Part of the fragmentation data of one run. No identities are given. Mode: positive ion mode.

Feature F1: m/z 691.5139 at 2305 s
691.3024:4
691.4249:20
691.4890:12
691.5141:100
691.5733:3
691.5993:11
691.6252:4
691.6438:2

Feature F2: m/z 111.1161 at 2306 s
55.0602:19
57.9371:100
59.9337:8
66.0374:8
70.0668:12
81.0529:9
83.0625:9
83.9349:3
83.9415:16
98.9599:53
100.9575:3

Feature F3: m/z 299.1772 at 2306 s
80.9488:5
82.9442:5
184.8871:100
267.0096:17
283.0581:53

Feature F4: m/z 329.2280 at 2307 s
80.9487:7
80.9718:7
80.9774:8
86.0922:6
98.9847:100
176.9947:6
203.0531:8
329.2273:27

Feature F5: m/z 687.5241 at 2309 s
73.0475:3
97.0997:2
149.0679:5
207.0407:8
208.0400:5
254.8248:9
282.0373:3
343.0191:3
344.0052:21
358.0547:5
402.9980:15
414.2793:11
430.0779:14
431.1025:19
524.4843:42
687.5222:100

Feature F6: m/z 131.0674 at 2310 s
50.0207:6
51.0274:21
52.0304:18
54.9436:2
57.0702:8
57.0770:2
57.9399:18
61.9296:10
62.9318:6
71.0681:2
74.1009:7
76.0321:2
77.0401:46
78.0439:34
89.9063:16
90.9066:2
103.0507:19
104.0598:29
131.0685:100

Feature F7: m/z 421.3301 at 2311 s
71.0906:4
72.0912:27
421.3362:100

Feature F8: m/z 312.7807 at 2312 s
60.0876:29
71.0864:40
80.9461:100
91.0598:56
149.0274:12

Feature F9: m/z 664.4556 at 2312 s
80.9532:14
258.8210:19
439.2113:8
440.1959:25
440.2234:8
495.2571:35
496.2551:9
496.2760:70
552.3400:100
608.3875:88
608.4114:29
664.4604:81

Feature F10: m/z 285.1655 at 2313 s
55.0582:14
57.0759:4
57.9363:11
74.9378:28
74.9499:8
98.9656:28
155.0339:6
174.8583:74
174.8704:12
202.8656:100
215.8889:65
240.0986:7
243.8889:73
285.1625:28

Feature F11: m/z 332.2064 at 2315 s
58.0665:4
72.0828:8
75.0434:23
91.0536:68
240.2716:100
332.2090:25

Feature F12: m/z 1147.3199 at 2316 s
281.0568:17
355.0684:56
429.0872:64
429.1079:96
430.0962:21
1112.3013:100

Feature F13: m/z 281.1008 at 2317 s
58.0760:4
65.0383:9
107.0826:36
115.0509:24
149.0144:34
150.0261:100
151.0252:94
202.0517:84
203.0405:16
248.9831:26
281.1005:83

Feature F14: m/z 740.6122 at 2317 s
196.8683:99
239.2399:27
356.8462:100
705.5775:47

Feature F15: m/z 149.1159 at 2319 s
50.0181:6
57.9339:15
57.9402:4
59.0521:3
62.9308:11
65.0425:100
80.0524:20
93.0344:25
98.9610:8
105.0356:14
121.0265:31
149.1124:10

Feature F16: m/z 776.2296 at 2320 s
73.0472:6
147.0639:15
223.0494:6
223.0623:14
223.0784:4
266.9925:28
267.0039:16
281.0537:72
297.0800:10
324.9912:12
341.0161:64
355.0641:100
371.0979:81
415.0439:8
429.0608:4
429.0926:46
445.1083:38
503.1029:22
503.1287:5
741.2142:4
776.2265:4

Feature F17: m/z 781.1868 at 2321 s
223.0531:100

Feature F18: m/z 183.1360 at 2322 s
56.9437:34
77.0375:7
77.0437:13
80.9764:67
98.9829:100
115.0557:76
137.9633:26
140.0607:35
168.0664:10

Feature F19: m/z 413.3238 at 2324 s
101.0595:58
231.2585:58
301.1326:100
328.7274:35

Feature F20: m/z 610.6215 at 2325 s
73.0489:10
147.0605:8
174.0109:3
221.0845:15
221.0941:4
266.9991:29
281.0532:29
281.2911:16
282.2853:35
309.3344:10
310.3004:6
310.3172:15
326.9652:7
327.3316:9
327.3423:5
355.0736:100
356.0756:14
371.0965:5
384.9589:11
400.9881:7
415.0507:3
565.5455:29
565.5723:46
565.6182:10

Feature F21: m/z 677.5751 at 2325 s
659.5538:100

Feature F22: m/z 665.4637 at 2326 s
441.1955:100
441.2252:100
552.3344:37

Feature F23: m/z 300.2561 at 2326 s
89.0610:100
93.0721:26
174.0128:35

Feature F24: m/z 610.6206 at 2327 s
147.0682:8
196.8613:8
207.0285:10
221.0746:5
221.0913:10
256.8336:9
267.0000:8
267.0079:7
281.0490:13
281.2962:26
282.0562:4
282.2791:55
299.3024:3
309.3129:6
309.3320:13
310.2944:9
310.3122:26
326.9662:3
326.9809:3
355.0514:10
355.0756:80
356.0617:7
400.9586:16
401.0065:5
401.9843:7
415.0263:5
565.5176:4
565.5266:9
565.5637:100
565.5981:7
610.6256:11

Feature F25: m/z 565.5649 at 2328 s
281.2958:30
282.2757:91
299.3019:22
309.3219:27
310.3118:100
327.3327:24
547.5771:7
565.5614:100

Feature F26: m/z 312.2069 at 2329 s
57.0726:10
60.0870:10
80.9506:100
80.9741:32
82.9472:24
89.0630:4
99.0505:18
107.0614:18
107.9679:5
133.0800:10
133.0896:15
151.1163:16
208.0257:38
239.1386:52
267.1398:7

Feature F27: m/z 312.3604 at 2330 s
73.0326:15
80.9479:100

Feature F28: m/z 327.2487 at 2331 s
77.0395:18
80.9799:18
82.9475:7
98.9838:100
152.0628:67
153.0678:62
215.0278:18
228.0848:24
251.0441:48

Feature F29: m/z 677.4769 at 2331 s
80.9450:18
617.4554:100
677.4871:81

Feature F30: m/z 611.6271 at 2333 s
147.0562:15
221.0843:23
266.0268:3
266.9985:30
267.9869:10
267.9984:23
281.0509:17
282.2751:38
282.3027:10
283.0382:10
283.2742:28
283.2881:3
310.3098:33
310.3377:7
311.3155:22
327.3331:15
355.0747:24
355.0942:12
356.0686:68
401.9842:8
416.0316:17
565.5441:10
566.5548:100
566.5838:15
593.5590:15
593.6071:5

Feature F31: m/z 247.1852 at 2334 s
66.0391:11
83.0646:12
115.0964:8
124.0863:100
148.0762:7
148.0854:10
165.1146:13
189.1105:11

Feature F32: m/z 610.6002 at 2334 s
73.0495:7
147.0644:10
207.0174:7
221.0822:17
265.0207:10
266.9972:40
281.0461:11
281.0565:17
281.3032:14
282.2766:33
282.3075:3
299.2899:7
299.3104:7
309.3268:9
310.2914:3
310.3128:49
327.3243:6
327.3373:8
341.0080:5
355.0378:4
355.0704:100
356.0764:8
400.9616:5
400.9829:10
415.0414:6
489.0534:8
565.5625:93
565.6198:4

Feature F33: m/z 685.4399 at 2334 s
73.0466:5
147.0635:15
148.0617:6
207.0334:15
208.0335:15
221.0818:22
222.0885:14
266.9969:22
268.0043:3
281.0403:5
281.0587:17
282.0594:8
296.1101:9
325.0023:11
341.0194:73
342.0143:100
355.0564:24
355.0702:11
356.0551:9
356.0748:30
400.9776:8
401.9885:6
429.0753:26
429.1023:18
430.0645:20
430.0959:53
430.1111:8
685.4420:58

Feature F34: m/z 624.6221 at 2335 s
255.2406:11
256.8179:3
311.2924:14
340.3509:5
624.6129:77
624.6288:100

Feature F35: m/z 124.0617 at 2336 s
57.9369:100
78.0310:7
80.0498:64
83.0637:46
95.0580:25

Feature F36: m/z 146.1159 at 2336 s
51.0241:8
57.9364:34
59.9336:100
60.9407:25
87.9325:17
100.9570:51
128.9608:16

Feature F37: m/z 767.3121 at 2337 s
200.8675:6
256.8222:2
767.3153:100

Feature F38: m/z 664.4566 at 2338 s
80.9525:1
328.0829:3
383.1658:10
384.1485:23
440.1833:14
440.2011:3
440.2292:3
495.2589:18
496.2684:33
551.3193:4
552.3221:46
608.3663:36
608.3914:45
664.4608:100

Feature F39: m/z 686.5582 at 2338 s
147.0587:21
207.0305:15
221.0731:25
221.0885:35
223.0909:10
266.9991:34
283.0477:6
324.9794:18
326.9873:19
341.0250:100
343.0102:61
343.0245:35
357.0815:10
400.9803:27
413.2814:28
429.0646:21
430.1021:56
431.0770:53
431.0941:83
523.4670:23
686.5577:37

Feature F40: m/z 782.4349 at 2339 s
80.9538:4
196.8693:19
254.8310:11
256.8258:75
314.7788:53
432.6933:73
434.6859:27
490.6529:19
548.6253:30
606.5799:42
664.5066:55
666.5056:100
782.4264:24

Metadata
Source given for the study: vinegar
Acquired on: Agilent 5977B,  TripleTOF5600
This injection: material: commercial vinegar
Data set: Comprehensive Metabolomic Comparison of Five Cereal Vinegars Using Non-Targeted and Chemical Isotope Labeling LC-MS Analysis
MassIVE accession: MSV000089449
